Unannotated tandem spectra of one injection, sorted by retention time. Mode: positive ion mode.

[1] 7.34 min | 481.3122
mass_to_charge = { 481.306, 283.264, 284.268, 133.087, 479.340, 89.058, 87.042, 221.140, 352.201, 268.795, 216.126, 199.130, 470.838, 180.213, 390.195, 81.069, 298.174, 470.309, 351.703, 99.119, 310.203, 107.073, 371.246, 131.070, 183.132, 267.180, 372.220, 379.747 };
abundance = { 999, 907, 306, 264, 153, 136, 90, 90, 73, 71, 69, 67, 67, 63, 63, 55, 53, 53, 52, 50, 50, 48, 48, 46, 46, 46, 46, 46 };

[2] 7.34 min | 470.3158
mass_to_charge = { 283.261, 89.061, 470.318, 239.236, 467.293, 284.260, 329.219, 423.348, 237.221, 139.107, 142.078, 133.089, 233.173, 109.097, 177.109, 468.368, 219.211, 221.159, 117.091, 333.193, 107.087, 127.933, 407.277, 467.419, 145.104, 239.151, 287.267, 381.298 };
abundance = { 999, 462, 301, 270, 266, 183, 170, 170, 153, 148, 144, 140, 135, 131, 131, 131, 113, 113, 105, 105, 96, 96, 96, 96, 92, 92, 92, 92 };

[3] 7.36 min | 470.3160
mass_to_charge = { 283.264, 470.322, 166.088, 109.101, 133.090, 135.120, 284.267, 142.093, 131.087, 265.157, 290.207, 144.078, 167.054, 176.096, 195.095, 247.155, 283.180, 269.210, 209.151, 134.090, 175.154, 347.262, 467.268, 90.062, 223.169, 95.087, 467.363, 160.076 };
abundance = { 999, 717, 334, 317, 248, 214, 203, 124, 121, 121, 117, 110, 107, 107, 107, 107, 103, 100, 96, 93, 93, 93, 90, 86, 86, 83, 83, 79 };

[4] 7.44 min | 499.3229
mass_to_charge = { 499.327, 89.064, 261.252, 497.359, 123.115, 381.302, 139.171, 177.112, 200.143, 166.093, 96.086, 309.300, 139.146, 261.184, 355.249, 177.142, 441.289, 441.339, 98.983, 472.263, 298.236, 496.332, 321.284, 492.260, 408.944, 271.161, 438.261, 132.089 };
abundance = { 999, 150, 110, 99, 88, 81, 76, 69, 67, 64, 58, 55, 53, 53, 53, 51, 51, 50, 48, 48, 46, 46, 44, 44, 42, 41, 41, 39 };

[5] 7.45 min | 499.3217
mass_to_charge = { 499.324, 497.348, 147.120, 173.112, 123.115, 261.232, 265.146, 149.132, 177.114, 416.248, 283.254, 133.088, 318.216, 95.088, 321.282, 201.160, 232.173, 323.203, 319.306, 497.205, 121.102, 157.102, 327.294, 437.339, 135.122, 199.173, 273.236, 404.824 };
abundance = { 999, 177, 155, 147, 144, 133, 109, 103, 98, 93, 90, 87, 84, 82, 76, 73, 73, 73, 71, 71, 68, 68, 68, 68, 60, 60, 60, 60 };

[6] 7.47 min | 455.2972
mass_to_charge = { 455.298, 255.233, 121.104, 179.107, 149.129, 135.117, 235.213, 333.278, 394.256, 396.305, 453.322, 189.160, 223.074, 453.539, 178.945, 235.133, 263.109, 452.493 };
abundance = { 999, 88, 61, 55, 45, 43, 43, 43, 40, 38, 38, 36, 35, 35, 33, 31, 31, 31 };

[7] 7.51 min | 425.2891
mass_to_charge = { 425.290, 211.127, 180.078, 135.116, 123.118, 133.090, 155.139, 165.096, 206.939, 345.280, 81.067, 83.089, 206.123, 143.094, 405.319, 181.124, 327.702, 368.173, 417.401, 325.272, 423.354 };
abundance = { 999, 74, 53, 50, 46, 46, 46, 46, 40, 40, 38, 38, 37, 35, 35, 34, 34, 29, 29, 27, 27 };

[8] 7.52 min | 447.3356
mass_to_charge = { 283.264, 284.269, 255.236, 209.097, 98.982, 445.230, 166.095, 282.707, 173.095, 137.132, 95.086, 127.109, 289.216, 164.110, 147.117, 135.119, 299.164, 281.152, 187.117, 342.200, 283.958, 281.883, 284.009, 219.141, 183.181, 339.352, 267.224 };
abundance = { 999, 181, 133, 85, 69, 57, 51, 48, 45, 44, 42, 42, 42, 41, 39, 38, 38, 36, 35, 35, 33, 32, 30, 29, 27, 27, 26 };

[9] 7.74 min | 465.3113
mass_to_charge = { 405.299, 205.128, 121.105, 188.105, 445.363, 89.057, 451.775, 137.099, 444.356, 203.184, 407.359, 109.100, 344.284, 209.029, 345.266, 135.081, 444.383, 171.118, 299.070, 311.290, 206.120, 299.055, 204.147, 339.268, 407.245, 447.233, 184.174, 406.179 };
abundance = { 999, 463, 398, 389, 389, 342, 333, 315, 315, 296, 296, 268, 268, 259, 259, 241, 241, 231, 231, 231, 222, 222, 213, 204, 204, 204, 194, 185 };

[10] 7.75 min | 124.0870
mass_to_charge = { 124.087, 103.691 };
abundance = { 999, 136 };

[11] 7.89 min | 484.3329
mass_to_charge = { 311.294, 482.358, 133.105, 481.351, 312.298, 481.428, 443.383, 232.193, 255.230, 221.136, 314.001, 464.351, 245.151, 115.112, 137.135, 177.110, 205.129, 362.304, 482.456, 105.068, 227.200, 423.182, 311.223, 446.304, 465.282, 309.281, 130.935, 200.204 };
abundance = { 999, 207, 203, 180, 170, 170, 138, 129, 129, 124, 124, 124, 120, 115, 115, 110, 110, 101, 97, 92, 87, 87, 83, 83, 83, 78, 74, 74 };

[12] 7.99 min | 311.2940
mass_to_charge = { 311.296, 232.002, 295.016, 119.086, 81.071, 95.090, 97.105, 309.110, 169.866, 191.184 };
abundance = { 999, 132, 105, 88, 85, 85, 72, 66, 63, 63 };

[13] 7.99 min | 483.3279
mass_to_charge = { 483.332, 481.346, 87.044, 102.069, 284.261, 115.112, 117.091, 175.158, 173.979, 242.277, 311.301, 233.176, 173.116, 202.846, 173.153, 427.271, 463.393, 480.550, 441.130 };
abundance = { 999, 165, 125, 102, 94, 90, 90, 90, 61, 61, 61, 59, 57, 57, 52, 52, 47, 47, 45 };

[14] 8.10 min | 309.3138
mass_to_charge = { 270.273, 95.082, 121.093, 189.146, 291.309, 153.167, 271.280, 165.138, 276.147, 181.065, 220.881 };
abundance = { 999, 381, 381, 369, 357, 285, 285, 250, 250, 214, 214 };

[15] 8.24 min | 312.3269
mass_to_charge = { 312.329, 93.071, 111.116, 127.074, 310.301, 247.250, 109.101 };
abundance = { 999, 81, 59, 59, 57, 47, 40 };

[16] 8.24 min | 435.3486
mass_to_charge = { 98.985, 311.294, 433.304, 229.002, 180.996, 180.982, 214.997, 125.096, 326.111, 417.361, 233.228, 133.088, 213.007, 267.169, 202.093, 250.080, 372.289, 117.092, 247.007, 113.133, 267.067, 432.350, 312.298, 116.997, 214.001, 281.100, 294.188, 433.237 };
abundance = { 999, 284, 153, 88, 77, 70, 57, 52, 52, 52, 51, 46, 46, 46, 44, 42, 41, 39, 39, 37, 36, 34, 33, 31, 31, 31, 31, 31 };

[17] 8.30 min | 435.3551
mass_to_charge = { 98.985, 433.304, 213.008, 116.992, 99.988, 100.988, 432.160, 179.001, 283.266, 214.992, 109.100, 210.986, 229.009, 359.291, 95.085, 339.248, 228.985, 361.320, 222.130, 267.171, 205.107, 402.240, 432.382, 164.990 };
abundance = { 999, 112, 52, 46, 43, 43, 43, 40, 39, 37, 35, 31, 31, 31, 28, 28, 27, 27, 24, 24, 23, 23, 22, 21 };

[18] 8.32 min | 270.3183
mass_to_charge = { 270.319, 100.113, 253.120, 151.116, 81.070, 254.051 };
abundance = { 999, 90, 82, 79, 62, 59 };

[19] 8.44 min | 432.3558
mass_to_charge = { 98.985, 189.088, 191.109, 432.359, 116.995, 193.089, 267.168, 214.005, 178.999, 185.097, 213.008, 430.364, 152.079, 230.000, 137.009, 80.973, 198.963, 165.982, 221.228, 165.084, 414.359, 220.127, 218.122, 164.979, 198.012, 151.080, 204.110, 311.292 };
abundance = { 999, 265, 265, 212, 180, 180, 171, 168, 143, 140, 140, 115, 106, 103, 96, 93, 93, 90, 87, 84, 84, 81, 78, 75, 75, 72, 72, 72 };

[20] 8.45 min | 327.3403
mass_to_charge = { 284.295, 285.300, 145.870, 97.103, 149.128, 177.109, 151.077, 171.077, 327.345, 95.085, 269.099, 269.172, 133.105, 83.086, 186.212 };
abundance = { 999, 505, 79, 77, 72, 72, 68, 63, 61, 59, 59, 54, 52, 39, 39 };

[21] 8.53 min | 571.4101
mass_to_charge = { 569.401, 115.112, 214.153, 185.133, 117.092, 173.155, 81.032, 175.134, 174.159, 231.194, 233.176, 86.059, 234.174, 347.279, 445.308, 272.199, 99.077, 115.077, 275.117, 427.301, 135.106, 227.199, 271.738, 272.695, 177.128, 511.400, 291.229, 301.225 };
abundance = { 999, 624, 617, 595, 321, 313, 230, 196, 153, 149, 137, 129, 129, 129, 119, 115, 113, 111, 93, 89, 85, 85, 83, 83, 75, 75, 73, 73 };

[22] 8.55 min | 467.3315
mass_to_charge = { 467.333, 448.405, 125.110, 407.241, 85.104, 177.113, 291.179, 422.356, 465.374, 128.966, 465.207, 304.163, 195.125, 447.408, 133.084, 187.146, 197.227, 223.117, 464.264, 227.197, 431.296, 101.065, 126.023, 231.174, 270.324, 434.385, 203.128, 225.063 };
abundance = { 999, 168, 139, 126, 107, 104, 98, 95, 95, 89, 89, 85, 82, 82, 79, 79, 76, 76, 76, 73, 73, 70, 70, 70, 70, 70, 66, 66 };

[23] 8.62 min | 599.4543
mass_to_charge = { 599.449, 87.048, 115.112, 173.152, 203.127, 227.204, 142.091, 231.106, 133.103, 596.390, 427.304, 486.439, 214.151, 227.019, 228.010, 597.441, 185.131, 161.083, 226.869, 115.090, 236.023, 525.432, 574.842, 228.203, 284.291, 383.065, 523.445, 543.401 };
abundance = { 999, 128, 128, 108, 102, 67, 66, 66, 64, 56, 55, 55, 53, 52, 52, 52, 50, 49, 49, 46, 46, 46, 46, 44, 43, 43, 43, 43 };

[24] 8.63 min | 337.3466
mass_to_charge = { 337.349, 83.086, 95.092, 137.135, 140.075, 163.956, 98.108, 81.074, 97.103, 123.120, 267.294, 111.069, 125.136, 203.032, 111.115, 84.083, 100.075, 171.135, 268.269, 137.097, 158.097, 135.115, 301.217, 303.300, 335.210, 85.101, 139.104, 261.245 };
abundance = { 999, 120, 118, 83, 66, 66, 64, 60, 60, 60, 60, 58, 58, 58, 56, 54, 54, 54, 54, 48, 48, 44, 44, 44, 44, 39, 39, 39 };

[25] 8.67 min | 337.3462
mass_to_charge = { 337.350, 81.071, 109.103, 301.291, 213.208, 97.105, 153.126, 110.103, 114.094, 250.262, 168.092, 184.169 };
abundance = { 999, 162, 128, 76, 73, 71, 71, 65, 65, 58, 55, 50 };

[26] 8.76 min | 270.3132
mass_to_charge = { 270.316, 125.068, 105.037, 228.247, 172.092 };
abundance = { 999, 106, 81, 64, 55 };

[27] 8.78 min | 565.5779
mass_to_charge = { 310.310, 565.576, 282.286, 299.305, 283.275, 281.287, 102.069, 165.075, 211.129, 327.343, 310.272, 177.953, 226.164, 125.132, 243.163, 562.328, 440.208, 563.651, 323.224, 312.335, 562.903, 491.183, 175.134, 266.295, 504.554, 546.551, 99.119, 550.385 };
abundance = { 999, 419, 364, 252, 211, 126, 93, 93, 90, 88, 82, 79, 79, 74, 74, 74, 71, 71, 68, 66, 66, 63, 60, 60, 60, 60, 57, 57 };

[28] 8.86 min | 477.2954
mass_to_charge = { 98.985, 253.052, 365.178, 435.357, 116.994, 267.170, 475.298, 268.171, 159.095, 436.371, 149.135, 155.021, 309.103, 137.061, 147.119, 207.102, 311.296, 421.231, 429.289, 366.168, 432.353, 359.369, 435.928 };
abundance = { 999, 187, 157, 153, 133, 96, 96, 91, 84, 84, 81, 74, 74, 69, 69, 69, 64, 62, 52, 47, 47, 42, 42 };

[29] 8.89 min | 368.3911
mass_to_charge = { 368.392, 175.133, 119.061, 240.233, 121.100, 287.152, 324.359, 271.245, 258.278, 366.371, 144.141, 227.122 };
abundance = { 999, 160, 86, 86, 80, 72, 72, 69, 60, 54, 52, 46 };

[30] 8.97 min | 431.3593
mass_to_charge = { 98.984, 151.078, 165.052, 116.995, 165.090, 429.288, 189.094, 193.087, 149.133, 179.108, 167.072, 201.126, 203.097, 85.105, 168.066, 185.092, 133.102, 178.064, 221.124, 112.118, 245.161, 247.013, 137.056, 187.061, 345.256, 287.217, 177.088, 188.082 };
abundance = { 999, 129, 110, 103, 102, 94, 73, 72, 66, 65, 62, 55, 54, 50, 50, 47, 45, 44, 44, 41, 40, 40, 39, 39, 39, 37, 34, 34 };

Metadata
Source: Homo sapiens
Acquired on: maXis
Study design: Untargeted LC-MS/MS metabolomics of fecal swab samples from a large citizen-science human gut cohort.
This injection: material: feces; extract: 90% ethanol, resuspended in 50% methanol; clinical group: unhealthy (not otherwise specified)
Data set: AmericanGut3K dataset
MassIVE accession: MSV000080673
